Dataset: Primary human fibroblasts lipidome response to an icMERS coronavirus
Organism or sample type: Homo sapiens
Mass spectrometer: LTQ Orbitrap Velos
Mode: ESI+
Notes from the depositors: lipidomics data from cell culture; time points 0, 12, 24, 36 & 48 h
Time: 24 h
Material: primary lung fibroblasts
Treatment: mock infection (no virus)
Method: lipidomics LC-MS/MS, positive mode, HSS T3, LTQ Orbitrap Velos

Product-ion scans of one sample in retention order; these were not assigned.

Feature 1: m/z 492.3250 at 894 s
ion 225.0977: 2
ion 392.8001: 3
ion 410.9816: 2
ion 418.3620: 3
ion 419.3852: 3
ion 432.3280: 4
ion 434.9923: 3
ion 436.3927: 3
ion 474.4137: 21
ion 475.4026: 100
ion 484.1090: 10

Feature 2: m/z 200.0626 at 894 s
ion 199.0551: 3
ion 199.1120: 1
ion 200.0145: 1
ion 200.0225: 1
ion 200.0312: 1
ion 200.0625: 100
ion 200.1007: 1
ion 200.1259: 1
ion 200.1608: 1
ion 200.2020: 4
ion 200.2375: 2

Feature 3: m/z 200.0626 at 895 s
ion 72.0235: 29
ion 116.0123: 18
ion 117.1503: 9
ion 140.0816: 69
ion 158.1021: 58
ion 159.1089: 30
ion 164.0050: 13
ion 167.2034: 9
ion 171.0904: 12
ion 172.1595: 22
ion 182.1736: 100
ion 191.2227: 24

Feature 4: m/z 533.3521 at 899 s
ion 195.0984: 12
ion 346.9840: 26
ion 358.3299: 16
ion 364.7158: 42
ion 421.3120: 24
ion 446.4474: 18
ion 448.2703: 21
ion 470.4413: 16
ion 473.3032: 47
ion 475.2108: 40
ion 488.3477: 14
ion 492.0854: 13
ion 508.9475: 16
ion 515.3987: 100
ion 516.4536: 69
ion 524.3524: 20
ion 525.1841: 48
ion 526.0413: 22

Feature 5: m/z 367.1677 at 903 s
ion 123.1333: 6
ion 149.0916: 6
ion 176.1133: 7
ion 245.1438: 6
ion 265.2238: 6
ion 293.2129: 7
ion 305.2115: 6
ion 307.3734: 12
ion 308.9895: 60
ion 311.2522: 10
ion 321.2312: 15
ion 322.2834: 12
ion 331.3010: 7
ion 335.2664: 18
ion 339.2640: 7
ion 340.1275: 16
ion 349.2902: 100
ion 350.3352: 14

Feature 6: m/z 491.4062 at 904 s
ion 296.7929: 2
ion 305.0941: 4
ion 361.1570: 28
ion 363.1722: 10
ion 379.1690: 2
ion 417.2196: 100
ion 435.2298: 3
ion 473.2821: 23

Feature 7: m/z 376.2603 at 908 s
ion 160.8776: 11
ion 209.2672: 14
ion 233.2000: 13
ion 234.2170: 17
ion 238.2303: 14
ion 252.2721: 11
ion 256.2784: 15
ion 260.2827: 15
ion 293.2979: 26
ion 316.3100: 11
ion 320.3945: 21
ion 331.3362: 12
ion 332.2329: 14
ion 335.2965: 11
ion 341.3167: 34
ion 348.3686: 20
ion 358.3804: 100
ion 359.3680: 56

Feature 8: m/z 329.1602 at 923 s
ion 98.9841: 85
ion 104.9428: 5
ion 121.1372: 5
ion 129.9383: 5
ion 149.0606: 7
ion 174.9923: 11
ion 176.9878: 10
ion 187.1115: 27
ion 209.0966: 27
ion 226.8850: 13
ion 245.1174: 10
ion 268.2637: 100
ion 269.1908: 7

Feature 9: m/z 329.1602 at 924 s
ion 157.0529: 4
ion 174.9701: 4
ion 187.1169: 5
ion 207.1274: 4
ion 209.1443: 18
ion 213.0022: 27
ion 215.1956: 3
ion 217.0825: 14
ion 245.1232: 7
ion 250.9717: 25
ion 252.9687: 35
ion 259.1138: 4
ion 268.2370: 35
ion 269.1658: 27
ion 270.8501: 5
ion 273.0383: 100
ion 311.2594: 19
ion 312.1848: 4

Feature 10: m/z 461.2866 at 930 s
ion 141.0840: 8
ion 249.1178: 8
ion 271.1980: 5
ion 283.3436: 6
ion 289.2437: 7
ion 321.3483: 15
ion 339.2278: 16
ion 348.3730: 100
ion 349.3802: 22
ion 359.2885: 6
ion 374.1866: 13
ion 393.2279: 7
ion 398.3137: 6
ion 401.1430: 23
ion 402.7650: 9
ion 403.4389: 7
ion 443.3198: 67
ion 444.5173: 16

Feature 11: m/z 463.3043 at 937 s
ion 99.8710: 8
ion 125.1050: 7
ion 128.9539: 9
ion 133.0852: 13
ion 142.0612: 7
ion 154.0308: 7
ion 174.8501: 7
ion 285.7675: 9
ion 303.1816: 27
ion 375.2521: 20
ion 463.3049: 100

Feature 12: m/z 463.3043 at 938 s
ion 304.2266: 3
ion 341.1876: 5
ion 349.7545: 4
ion 356.2512: 5
ion 370.8026: 12
ion 376.4379: 9
ion 379.2693: 4
ion 383.4042: 4
ion 403.3726: 10
ion 404.4136: 4
ion 405.3147: 100
ion 406.2370: 9
ion 407.4513: 3
ion 431.2739: 5
ion 445.4344: 33
ion 446.3008: 43
ion 454.9479: 80
ion 455.7494: 6

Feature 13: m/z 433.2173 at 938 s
ion 98.9842: 16
ion 105.0336: 21
ion 115.0543: 9
ion 193.1016: 100
ion 210.9514: 4

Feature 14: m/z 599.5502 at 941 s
ion 140.0840: 3
ion 265.2700: 2
ion 348.3521: 7
ion 374.4544: 4
ion 415.3110: 4
ion 460.4673: 77
ion 461.4776: 8
ion 486.4902: 15
ion 487.5045: 100
ion 488.5445: 8
ion 540.5038: 2
ion 557.4518: 2
ion 581.6367: 4
ion 582.6296: 2
ion 591.3236: 6

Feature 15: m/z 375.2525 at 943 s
ion 207.1368: 3
ion 255.2323: 5
ion 259.1442: 6
ion 274.1680: 7
ion 291.1944: 100
ion 318.1811: 8
ion 332.2339: 3
ion 375.2513: 77

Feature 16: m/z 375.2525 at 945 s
ion 217.0899: 7
ion 253.0282: 5
ion 259.1055: 35
ion 274.1126: 71
ion 275.2182: 3
ion 291.1647: 100
ion 292.1200: 13
ion 301.1154: 3
ion 314.8869: 5
ion 317.2213: 18
ion 318.1482: 23
ion 329.0998: 5
ion 330.2438: 4
ion 331.1556: 7
ion 332.3551: 3
ion 333.2428: 5
ion 357.3808: 26
ion 358.4394: 6

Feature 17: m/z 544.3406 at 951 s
ion 124.9277: 2
ion 184.0019: 99
ion 497.4211: 2
ion 526.3389: 100
ion 527.3906: 8
ion 535.6331: 12

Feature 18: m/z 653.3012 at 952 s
ion 485.3600: 2
ion 541.2750: 15
ion 542.2803: 2
ion 569.4352: 2
ion 579.2380: 12
ion 590.7238: 2
ion 596.3071: 2
ion 597.3887: 100
ion 598.2556: 6
ion 635.3973: 12
ion 636.5259: 2

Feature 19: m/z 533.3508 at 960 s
ion 195.0337: 23
ion 304.0535: 13
ion 323.1736: 12
ion 361.1827: 17
ion 441.4127: 14
ion 457.6594: 12
ion 471.6860: 22
ion 473.3797: 11
ion 475.5026: 44
ion 476.2784: 13
ion 477.3674: 47
ion 491.2979: 11
ion 497.3307: 15
ion 501.6989: 13
ion 512.8038: 13
ion 515.4004: 73
ion 516.3893: 69
ion 525.1670: 100

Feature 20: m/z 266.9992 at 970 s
ion 97.1345: 4
ion 121.0366: 6
ion 123.1213: 14
ion 125.1320: 6
ion 127.1002: 6
ion 141.1252: 8
ion 151.1143: 7
ion 155.0066: 9
ion 169.1306: 4
ion 179.1755: 6
ion 203.0588: 5
ion 205.0316: 4
ion 209.2558: 11
ion 224.1233: 8
ion 231.2092: 24
ion 239.2770: 5
ion 248.2569: 14
ion 249.2228: 100

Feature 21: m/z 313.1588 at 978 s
ion 91.1041: 28
ion 149.0546: 8
ion 217.1262: 88
ion 225.2160: 2
ion 235.1527: 38
ion 253.2668: 2
ion 257.2519: 2
ion 295.1824: 100

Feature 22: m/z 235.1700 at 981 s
ion 69.0931: 10
ion 95.0282: 11
ion 109.0982: 13
ion 118.1324: 92
ion 123.0821: 14
ion 132.1106: 13
ion 136.1572: 10
ion 137.0807: 26
ion 151.1206: 52
ion 165.1194: 26
ion 166.9698: 12
ion 175.1636: 9
ion 179.0917: 63
ion 180.0952: 9
ion 189.1776: 18
ion 193.1643: 17
ion 207.2206: 16
ion 217.2460: 100

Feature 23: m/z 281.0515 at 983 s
ion 122.9922: 3
ion 137.0473: 3
ion 151.0381: 2
ion 155.1443: 5
ion 163.2096: 2
ion 169.1519: 3
ion 181.1372: 2
ion 193.0459: 4
ion 207.1526: 5
ion 221.2455: 4
ion 223.0773: 6
ion 235.2455: 16
ion 245.1787: 27
ion 263.1832: 100

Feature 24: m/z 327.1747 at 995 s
ion 70.0275: 6
ion 104.9581: 5
ion 133.0406: 3
ion 137.0876: 4
ion 169.0579: 80
ion 181.0280: 4
ion 205.0735: 7
ion 207.0500: 100
ion 209.1246: 5
ion 214.1801: 8
ion 221.1842: 5
ion 225.0833: 6
ion 231.1530: 4
ion 249.1642: 5
ion 250.9531: 24
ion 267.1626: 9
ion 268.2331: 3
ion 309.1787: 27

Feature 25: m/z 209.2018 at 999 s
ion 111.0752: 3
ion 121.0735: 25
ion 123.0886: 4
ion 130.0376: 5
ion 137.0883: 12
ion 139.1293: 23
ion 149.0754: 7
ion 151.0578: 19
ion 153.0777: 5
ion 163.0367: 6
ion 168.0799: 8
ion 181.1357: 11
ion 191.1180: 100

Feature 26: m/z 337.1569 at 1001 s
ion 105.0073: 4
ion 109.1012: 5
ion 123.1241: 4
ion 135.1085: 8
ion 137.1484: 4
ion 149.1370: 15
ion 191.1345: 5
ion 197.2528: 7
ion 205.1384: 9
ion 223.1933: 3
ion 263.2540: 4
ion 265.3314: 4
ion 277.2349: 13
ion 279.3486: 8
ion 281.2847: 21
ion 292.1289: 11
ion 302.1765: 4
ion 319.2946: 100

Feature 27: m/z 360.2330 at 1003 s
ion 149.1355: 15
ion 163.1636: 14
ion 173.1267: 16
ion 226.1602: 16
ion 232.8801: 33
ion 241.2525: 23
ion 248.1865: 30
ion 263.2645: 22
ion 273.1886: 15
ion 275.0055: 23
ion 314.2450: 16
ion 315.2934: 69
ion 324.3726: 15
ion 325.1581: 45
ion 333.1549: 25
ion 342.2519: 100
ion 343.2393: 85
ion 344.2001: 43

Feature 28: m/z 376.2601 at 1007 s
ion 175.1061: 8
ion 195.1625: 9
ion 217.9525: 7
ion 230.0741: 9
ion 255.2629: 18
ion 292.0233: 7
ion 293.3404: 25
ion 298.3268: 16
ion 299.3174: 18
ion 302.3356: 16
ion 316.1994: 18
ion 317.1635: 7
ion 331.2141: 35
ion 334.2976: 9
ion 341.3573: 16
ion 358.3520: 61
ion 359.2435: 100
ion 367.6725: 15

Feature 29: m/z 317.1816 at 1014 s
ion 106.0811: 9
ion 117.0214: 93
ion 117.9921: 100
ion 118.9832: 33
ion 121.9891: 6
ion 149.0103: 3
ion 193.1865: 6
ion 194.0738: 17
ion 195.0446: 22
ion 196.1282: 4
ion 197.0929: 4
ion 205.1320: 4
ion 261.2374: 5
ion 271.2263: 7
ion 289.3130: 3
ion 298.2828: 3
ion 299.2132: 44
ion 300.2236: 4

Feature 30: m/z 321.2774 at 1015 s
ion 123.0526: 10
ion 149.0933: 9
ion 165.1816: 6
ion 177.1536: 6
ion 183.1077: 6
ion 191.1250: 8
ion 195.1111: 11
ion 209.1171: 80
ion 210.1828: 7
ion 245.2131: 5
ion 261.2164: 13
ion 263.2436: 12
ion 275.1574: 5
ion 277.2893: 9
ion 285.2112: 8
ion 289.3423: 6
ion 294.1713: 6
ion 303.2936: 100

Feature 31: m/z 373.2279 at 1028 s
ion 118.0359: 50
ion 137.0960: 81
ion 142.0662: 50
ion 181.8011: 43
ion 181.8109: 42
ion 295.0803: 100
ion 355.2249: 59
ion 356.2618: 64

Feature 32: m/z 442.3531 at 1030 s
ion 133.1291: 2
ion 209.2194: 3
ion 242.1588: 52
ion 271.0658: 34
ion 296.2325: 2
ion 315.2304: 13
ion 316.2188: 18
ion 323.2282: 4
ion 351.4024: 3
ion 363.3797: 2
ion 379.4091: 7
ion 396.0105: 3
ion 397.3336: 100
ion 399.4736: 2
ion 410.3475: 3
ion 424.3890: 25
ion 425.3192: 10

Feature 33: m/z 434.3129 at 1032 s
ion 127.1350: 11
ion 276.2966: 11
ion 320.2767: 13
ion 321.3218: 39
ion 322.2982: 21
ion 323.1238: 69
ion 324.9966: 33
ion 349.2937: 22
ion 371.2657: 28
ion 374.3929: 26
ion 375.3618: 14
ion 378.1078: 27
ion 388.4708: 18
ion 389.3983: 15
ion 399.2072: 30
ion 415.4528: 15
ion 416.5034: 100
ion 425.8234: 27

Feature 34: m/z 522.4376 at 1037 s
ion 144.9689: 18
ion 217.0729: 7
ion 289.2229: 24
ion 361.3587: 7
ion 433.2545: 6
ion 503.9179: 5
ion 504.8412: 16
ion 505.5160: 100

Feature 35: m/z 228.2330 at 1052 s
ion 100.1267: 12
ion 118.8808: 5
ion 123.0139: 6
ion 125.0223: 9
ion 136.0706: 9
ion 140.0737: 9
ion 163.0818: 4
ion 166.1644: 28
ion 168.0472: 34
ion 175.0886: 5
ion 182.1849: 13
ion 185.1863: 4
ion 186.0132: 12
ion 193.1081: 92
ion 210.1913: 47
ion 211.1842: 100

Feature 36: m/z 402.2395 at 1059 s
ion 123.0453: 11
ion 209.1757: 18
ion 281.2564: 15
ion 296.3026: 12
ion 300.2074: 12
ion 307.1940: 31
ion 318.1978: 70
ion 326.8702: 13
ion 330.3402: 13
ion 336.0490: 14
ion 344.3020: 18
ion 347.3378: 17
ion 357.3370: 13
ion 370.3645: 18
ion 374.3987: 21
ion 383.4268: 13
ion 384.4584: 56
ion 385.3954: 100

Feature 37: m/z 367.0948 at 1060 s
ion 123.0662: 6
ion 125.0625: 4
ion 140.1311: 6
ion 148.9568: 5
ion 185.1982: 5
ion 245.1433: 9
ion 251.2981: 9
ion 255.1128: 8
ion 293.0603: 10
ion 307.3441: 15
ion 309.0929: 77
ion 311.3307: 18
ion 325.4010: 14
ion 331.3009: 14
ion 339.6733: 9
ion 340.2982: 13
ion 349.2968: 100
ion 350.3301: 12

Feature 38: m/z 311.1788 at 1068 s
ion 105.0730: 19
ion 109.0559: 9
ion 123.0596: 10
ion 134.9616: 25
ion 151.1602: 20
ion 161.1558: 8
ion 165.1401: 10
ion 167.0703: 15
ion 169.1038: 7
ion 181.0637: 18
ion 193.0588: 10
ion 195.2046: 4
ion 205.1065: 31
ion 207.0979: 6
ion 219.1086: 9
ion 233.1324: 100
ion 275.3462: 22
ion 293.2769: 34

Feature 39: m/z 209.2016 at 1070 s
ion 81.0704: 5
ion 99.1317: 5
ion 103.0818: 9
ion 111.1182: 9
ion 121.1249: 5
ion 123.9719: 3
ion 135.1105: 5
ion 136.9695: 5
ion 149.0634: 4
ion 151.1441: 13
ion 163.1439: 4
ion 167.0876: 8
ion 168.0734: 13
ion 173.2017: 5
ion 177.0724: 3
ion 181.1829: 3
ion 182.2052: 9
ion 191.1297: 100

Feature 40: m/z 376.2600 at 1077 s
ion 107.0959: 16
ion 128.8822: 9
ion 160.1478: 11
ion 170.1059: 10
ion 205.1019: 9
ion 250.2594: 14
ion 274.2140: 11
ion 299.3464: 11
ion 302.2293: 20
ion 313.2125: 12
ion 316.2061: 31
ion 319.3092: 20
ion 332.3155: 10
ion 341.3012: 15
ion 348.4156: 20
ion 358.4436: 100
ion 359.2961: 36
ion 368.2675: 16

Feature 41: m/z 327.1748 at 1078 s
ion 105.0495: 36
ion 123.0970: 9
ion 133.0540: 10
ion 175.1034: 10
ion 183.1263: 23
ion 184.1263: 20
ion 204.9994: 18
ion 209.0760: 15
ion 221.1599: 35
ion 223.2090: 19
ion 233.1595: 9
ion 249.1969: 61
ion 251.1095: 80
ion 267.1614: 18
ion 271.1490: 32
ion 291.3469: 15
ion 309.2077: 100
ion 310.3496: 11

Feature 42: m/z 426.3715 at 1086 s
ion 111.1364: 5
ion 225.1775: 2
ion 231.1591: 3
ion 323.3652: 9
ion 327.1230: 6
ion 339.1147: 2
ion 342.0624: 3
ion 366.3477: 5
ion 368.2194: 5
ion 381.2815: 6
ion 382.2597: 2
ion 383.0738: 3
ion 391.3140: 3
ion 407.4423: 3
ion 408.3745: 31
ion 409.4035: 100
ion 417.8340: 15
ion 418.6953: 6

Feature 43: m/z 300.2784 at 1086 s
ion 114.0341: 3
ion 123.0374: 3
ion 140.1436: 100
ion 141.1469: 7
ion 239.2397: 4
ion 263.7336: 33
ion 264.2348: 12
ion 267.8687: 3
ion 269.2668: 5
ion 282.2795: 4
ion 282.3154: 25
ion 300.2770: 32

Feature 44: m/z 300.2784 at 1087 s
ion 69.1008: 3
ion 125.0988: 2
ion 140.0869: 50
ion 155.0958: 5
ion 186.1371: 2
ion 200.1861: 3
ion 219.1998: 3
ion 227.9147: 5
ion 240.2612: 4
ion 254.2897: 8
ion 257.1329: 3
ion 263.9906: 49
ion 266.2215: 3
ion 269.2843: 3
ion 272.2028: 5
ion 282.2724: 100
ion 283.2543: 54
ion 292.3206: 3

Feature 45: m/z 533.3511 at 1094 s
ion 300.3060: 14
ion 345.4071: 13
ion 369.3467: 10
ion 413.3252: 32
ion 445.3331: 20
ion 457.3762: 13
ion 460.3777: 11
ion 470.4760: 16
ion 472.5749: 11
ion 473.3457: 38
ion 475.3636: 44
ion 488.9101: 18
ion 491.7343: 11
ion 501.4768: 38
ion 515.5241: 100
ion 516.4620: 24
ion 522.3846: 18
ion 524.9374: 73

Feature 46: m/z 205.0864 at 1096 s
ion 98.0712: 12
ion 118.0584: 4
ion 134.8686: 36
ion 146.9421: 58
ion 149.0830: 100
ion 163.2140: 38
ion 164.0335: 18
ion 182.0193: 7
ion 199.2048: 3
ion 200.1886: 12

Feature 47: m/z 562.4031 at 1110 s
ion 175.9836: 20
ion 262.2960: 24
ion 405.3984: 21
ion 457.3792: 21
ion 489.3670: 20
ion 502.4548: 64
ion 516.3950: 23
ion 517.3411: 26
ion 527.5374: 26
ion 530.2924: 23
ion 531.0723: 22
ion 531.9148: 34
ion 532.7558: 22
ion 534.8383: 20
ion 544.4590: 85
ion 545.4309: 100
ion 550.9336: 60
ion 553.8062: 28

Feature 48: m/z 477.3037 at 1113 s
ion 95.9193: 3
ion 102.1278: 44
ion 106.9787: 2
ion 167.1038: 3
ion 188.8648: 3
ion 251.0484: 8
ion 252.0512: 13
ion 253.0546: 6
ion 256.8094: 2
ion 307.1096: 18
ion 308.1132: 52
ion 309.1158: 51
ion 314.2763: 4
ion 363.1740: 11
ion 364.1759: 67
ion 365.1784: 100
ion 421.2440: 5
ion 466.2182: 2

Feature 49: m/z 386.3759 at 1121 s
ion 171.1863: 30
ion 283.2624: 76
ion 287.8167: 26
ion 304.0584: 31
ion 318.7809: 25
ion 328.3210: 100

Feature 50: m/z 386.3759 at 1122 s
ion 219.1485: 3
ion 246.2847: 2
ion 274.1031: 4
ion 291.1938: 2
ion 309.3803: 2
ion 323.3493: 4
ion 327.2993: 3
ion 328.3287: 100
ion 329.3075: 3
ion 330.2898: 3
ion 341.2458: 5
ion 342.3535: 3
ion 351.3339: 3
ion 368.4164: 15
ion 369.3170: 11
ion 377.8704: 3

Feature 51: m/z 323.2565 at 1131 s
ion 97.1106: 18
ion 109.0901: 5
ion 111.0897: 6
ion 123.0409: 8
ion 137.1353: 6
ion 161.1490: 8
ion 165.2107: 7
ion 211.2468: 8
ion 221.2831: 7
ion 239.1934: 6
ion 245.2769: 9
ion 247.3087: 8
ion 253.3165: 6
ion 263.2619: 31
ion 267.2411: 9
ion 287.3394: 17
ion 305.2838: 100
ion 306.3638: 11

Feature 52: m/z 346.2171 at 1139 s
ion 164.1356: 4
ion 170.2228: 2
ion 183.2010: 2
ion 191.1755: 2
ion 193.8988: 2
ion 207.0938: 100
ion 226.8770: 4
ion 233.2097: 14
ion 234.1701: 2
ion 242.8718: 3
ion 244.3003: 8
ion 284.3120: 2
ion 291.3300: 4
ion 304.2447: 3
ion 310.3119: 3
ion 311.2124: 66
ion 329.3148: 8

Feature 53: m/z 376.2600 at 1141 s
ion 123.0392: 7
ion 153.0878: 10
ion 156.0753: 8
ion 195.2395: 15
ion 256.2898: 10
ion 258.2409: 8
ion 274.9718: 13
ion 278.3384: 12
ion 290.2939: 12
ion 316.2807: 14
ion 319.1923: 9
ion 320.2754: 13
ion 331.2971: 13
ion 334.1604: 16
ion 343.1546: 8
ion 346.3957: 9
ion 358.3101: 100
ion 359.2713: 41

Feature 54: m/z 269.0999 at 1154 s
ion 94.9949: 5
ion 109.1100: 12
ion 111.0018: 8
ion 123.1478: 9
ion 137.1272: 5
ion 139.1365: 5
ion 155.1073: 4
ion 165.0603: 5
ion 167.1576: 10
ion 169.2044: 5
ion 171.1300: 5
ion 191.2274: 5
ion 209.1471: 14
ion 213.1602: 6
ion 233.2281: 53
ion 237.2259: 8
ion 251.2308: 100
ion 252.2867: 7

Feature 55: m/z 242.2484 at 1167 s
ion 84.0523: 10
ion 98.9461: 7
ion 102.0435: 5
ion 103.1415: 6
ion 111.1169: 5
ion 124.0631: 8
ion 143.0155: 4
ion 183.0307: 12
ion 184.1454: 3
ion 189.1371: 22
ion 197.9216: 7
ion 200.1722: 50
ion 200.9411: 13
ion 213.0311: 11
ion 214.1331: 21
ion 224.2233: 100
ion 225.0986: 26
ion 226.0875: 8

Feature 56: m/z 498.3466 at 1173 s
ion 104.1082: 3
ion 105.0474: 2
ion 184.0228: 13
ion 185.0540: 7
ion 186.0079: 5
ion 437.2455: 16
ion 478.4817: 7
ion 480.3912: 100
ion 481.4534: 4

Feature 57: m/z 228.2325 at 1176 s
ion 95.0866: 10
ion 98.1189: 4
ion 98.9823: 17
ion 110.8989: 4
ion 129.0429: 6
ion 156.1423: 5
ion 172.1658: 4
ion 175.0907: 45
ion 183.0683: 4
ion 192.2435: 10
ion 193.1174: 76
ion 200.0555: 4
ion 210.2612: 94
ion 211.1416: 100

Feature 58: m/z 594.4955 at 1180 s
ion 104.1070: 21
ion 114.1406: 5
ion 130.9780: 5
ion 145.1221: 11
ion 146.9812: 8
ion 156.8466: 5
ion 175.1850: 4
ion 184.0738: 100
ion 218.0193: 5
ion 223.2701: 5
ion 272.9536: 5
ion 320.1143: 5
ion 389.3032: 6
ion 418.3712: 6
ion 478.2612: 8
ion 502.8322: 5
ion 523.5468: 5
ion 535.2756: 8

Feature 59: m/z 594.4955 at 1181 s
ion 144.9885: 19
ion 184.0073: 7
ion 217.1896: 5
ion 289.1889: 38
ion 361.4102: 9
ion 391.3317: 4
ion 432.6578: 4
ion 433.4589: 10
ion 439.0327: 2
ion 487.1801: 4
ion 505.3882: 10
ion 534.4924: 6
ion 535.4809: 7
ion 536.4199: 5
ion 575.5143: 4
ion 576.6258: 19
ion 577.5402: 100
ion 585.9274: 2

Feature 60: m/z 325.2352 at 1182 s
ion 114.1194: 5
ion 123.0691: 5
ion 155.1971: 3
ion 161.1442: 3
ion 171.2078: 6
ion 183.2353: 5
ion 195.1415: 4
ion 225.2304: 4
ion 251.1493: 6
ion 253.2672: 10
ion 261.3011: 4
ion 263.2808: 6
ion 265.1888: 7
ion 279.3374: 3
ion 281.3239: 3
ion 289.2866: 13
ion 298.3500: 33
ion 307.3075: 100

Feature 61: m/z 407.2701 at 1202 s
ion 109.1013: 77
ion 133.0860: 100
ion 135.0794: 38
ion 135.8802: 36
ion 154.8638: 37
ion 209.2079: 36
ion 257.8065: 40
ion 374.0029: 42
ion 389.0729: 38

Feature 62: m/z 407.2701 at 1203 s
ion 132.9700: 14
ion 239.2138: 29
ion 257.2538: 12
ion 285.2929: 8
ion 301.0587: 10
ion 305.2151: 9
ion 335.3184: 8
ion 347.3364: 24
ion 348.6531: 7
ion 349.2757: 21
ion 350.1896: 6
ion 351.1439: 11
ion 363.4442: 5
ion 371.3448: 9
ion 375.3723: 7
ion 379.6768: 6
ion 389.3302: 100
ion 390.3457: 18

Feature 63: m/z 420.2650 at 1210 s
ion 115.0361: 6
ion 237.1669: 7
ion 276.1089: 11
ion 313.1398: 7
ion 318.2502: 6
ion 350.3974: 7
ion 357.2411: 8
ion 360.2570: 15
ion 361.3884: 8
ion 374.7212: 10
ion 375.3340: 14
ion 376.2347: 8
ion 377.8511: 11
ion 384.3490: 10
ion 385.3182: 18
ion 402.4357: 100
ion 403.3169: 22
ion 412.4294: 6

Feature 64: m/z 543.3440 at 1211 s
ion 265.2395: 7
ion 284.1695: 10
ion 301.3353: 7
ion 311.2408: 7
ion 398.1043: 10
ion 411.3042: 8
ion 417.3178: 8
ion 436.8415: 7
ion 483.0321: 14
ion 485.4315: 75
ion 496.4469: 7
ion 497.3875: 6
ion 499.4889: 11
ion 501.7302: 8
ion 508.3152: 35
ion 525.5245: 61
ion 526.3328: 100
ion 535.2203: 38

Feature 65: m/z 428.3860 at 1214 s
ion 220.1252: 12
ion 269.1632: 16
ion 270.3366: 29
ion 287.1805: 13
ion 309.3780: 13
ion 316.2938: 13
ion 318.9666: 56
ion 341.0681: 100
ion 359.1319: 20
ion 365.4095: 51
ion 368.2681: 12
ion 370.3525: 15
ion 371.1157: 12
ion 383.4691: 57
ion 387.2626: 12
ion 393.4794: 16
ion 410.4275: 38
ion 411.3406: 58

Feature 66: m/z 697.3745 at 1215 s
ion 323.3697: 9
ion 339.8043: 7
ion 343.3794: 2
ion 414.7529: 3
ion 489.4439: 3
ion 512.6235: 2
ion 544.4460: 4
ion 577.7331: 3
ion 599.6326: 12
ion 611.4412: 3
ion 627.5131: 3
ion 636.4167: 4
ion 637.5351: 10
ion 639.4238: 100
ion 640.4427: 8
ion 653.2812: 2
ion 679.3190: 9
ion 680.4249: 4

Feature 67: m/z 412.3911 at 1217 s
ion 111.1153: 16
ion 126.0640: 13
ion 128.9540: 22
ion 176.9275: 17
ion 242.0959: 100
ion 273.1841: 18
ion 283.9762: 14
ion 301.1080: 42
ion 301.1409: 35
ion 321.2601: 15
ion 328.0813: 24

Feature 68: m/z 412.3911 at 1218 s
ion 268.8651: 17
ion 290.1476: 7
ion 296.7339: 6
ion 299.2864: 6
ion 301.2020: 8
ion 305.2215: 9
ion 313.2190: 7
ion 328.1153: 6
ion 335.3209: 20
ion 348.4269: 11
ion 349.3540: 25
ion 352.3834: 43
ion 353.3989: 7
ion 367.3863: 29
ion 370.1965: 13
ion 394.4046: 68
ion 395.3419: 100
ion 403.7791: 36

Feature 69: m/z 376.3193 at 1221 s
ion 179.1980: 10
ion 193.1597: 11
ion 215.2484: 8
ion 224.1737: 9
ion 233.1947: 52
ion 279.2816: 17
ion 293.1636: 23
ion 317.1609: 23
ion 318.2960: 9
ion 320.3675: 21
ion 321.2521: 15
ion 323.2802: 17
ion 331.2274: 10
ion 335.0866: 42
ion 345.3690: 34
ion 349.2810: 11
ion 358.4429: 100
ion 359.3615: 52

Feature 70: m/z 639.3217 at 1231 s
ion 369.2269: 11
ion 433.2418: 4
ion 583.3558: 17
ion 611.3725: 100
ion 621.3247: 7

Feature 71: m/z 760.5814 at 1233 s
ion 183.9987: 52
ion 221.1747: 3
ion 397.2584: 2
ion 415.2575: 2
ion 441.3721: 3
ion 547.3996: 100
ion 561.4885: 3
ion 575.5643: 7
ion 606.6458: 5
ion 701.5123: 3
ion 702.8992: 2
ion 742.1224: 3
ion 742.9126: 2
ion 743.7053: 20

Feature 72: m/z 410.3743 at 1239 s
ion 148.0849: 3
ion 347.3817: 2
ion 348.4017: 6
ion 350.3450: 100
ion 351.2070: 5
ion 352.3301: 19
ion 365.3369: 6
ion 369.2460: 16
ion 374.4399: 2
ion 375.3206: 2
ion 392.3305: 31
ion 393.4152: 19

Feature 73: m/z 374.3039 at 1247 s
ion 245.0695: 100
ion 246.1516: 5
ion 255.2420: 9
ion 273.2739: 7
ion 282.3224: 17
ion 288.1620: 8
ion 290.0586: 9
ion 311.1956: 12
ion 314.1882: 5
ion 315.0631: 5
ion 316.0478: 5
ion 319.2785: 5
ion 323.2901: 4
ion 329.3769: 5
ion 338.8887: 14
ion 356.3086: 35
ion 357.2279: 37
ion 358.1556: 10

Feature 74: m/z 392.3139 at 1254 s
ion 149.0401: 4
ion 150.0801: 3
ion 164.1059: 2
ion 192.1604: 3
ion 218.2384: 2
ion 233.2372: 6
ion 236.2455: 7
ion 250.2728: 15
ion 261.2699: 8
ion 262.2133: 100
ion 279.2447: 8
ion 280.1871: 11
ion 347.4050: 2
ion 374.3828: 55
ion 375.3185: 6
